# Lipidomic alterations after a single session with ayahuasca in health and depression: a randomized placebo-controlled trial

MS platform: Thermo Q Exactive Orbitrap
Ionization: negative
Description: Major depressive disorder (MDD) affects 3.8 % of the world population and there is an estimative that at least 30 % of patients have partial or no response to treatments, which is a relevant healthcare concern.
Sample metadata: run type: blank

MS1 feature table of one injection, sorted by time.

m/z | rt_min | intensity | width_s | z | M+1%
438.979 | 10.82 | 2.2e5 | 5 | - | -
521.278 | 10.82 | 2.0e5 | 6 | - | -
492.962 | 10.84 | 3.3e5 | 47 | - | -
661.526 | 10.84 | 2.3e5 | 11 | - | -
301.202 | 10.84 | 1.7e5 | 6 | - | -
391.198 | 10.84 | 1.6e5 | 4 | - | -
623.572 | 10.85 | 3.2e5 | 6 | - | -
217.088 | 10.85 | 2.6e5 | 64 | - | -
403.234 | 10.85 | 2.3e5 | 11 | - | -
227.129 | 10.85 | 2.0e5 | 13 | - | -
873.303 | 10.86 | 3.7e5 | 19 | - | -
627.521 | 10.86 | 3.4e5 | 4 | - | -
216.919 | 10.86 | 2.1e5 | 4 | - | -
312.973 | 10.86 | 2.0e5 | 7 | - | -
651.247 | 10.86 | 1.9e5 | 6 | - | -
653.536 | 10.87 | 3.1e5 | 3 | - | -
689.558 | 10.87 | 2.9e5 | 11 | - | -
373.011 | 10.87 | 2.7e5 | 11 | - | -
315.181 | 10.87 | 2.1e5 | 7 | - | -
303.145 | 10.87 | 2.0e5 | 8 | - | -
441.018 | 10.87 | 1.8e5 | 6 | - | -
679.552 | 10.88 | 3.1e5 | 4 | - | -
745.708 | 10.88 | 3.0e5 | 7 | - | -
442.980 | 10.88 | 2.3e5 | 5 | - | -
252.979 | 10.90 | 2.6e5 | 9 | - | -
478.986 | 10.90 | 2.6e5 | 23 | - | -
241.145 | 10.90 | 2.3e5 | 13 | - | -
647.635 | 10.90 | 2.0e5 | 4 | - | -
216.004 | 10.91 | 2.7e5 | 9 | - | -
378.985 | 10.91 | 2.5e5 | 16 | - | -
305.161 | 10.92 | 3.1e5 | 11 | - | -
242.221 | 10.92 | 3.1e5 | 23 | - | -
856.597 | 10.92 | 2.9e5 | 4 | - | -
343.213 | 10.92 | 2.0e5 | 6 | - | -
529.463 | 10.93 | 3.4e5 | 5 | - | -
101.061 | 10.93 | 3.0e5 | 113 | - | -
287.045 | 10.93 | 2.6e5 | 10 | - | -
461.240 | 10.93 | 2.1e5 | 6 | - | -
140.972 | 10.94 | 2.3e5 | 26 | - | -
387.166 | 10.94 | 2.0e5 | 5 | - | -
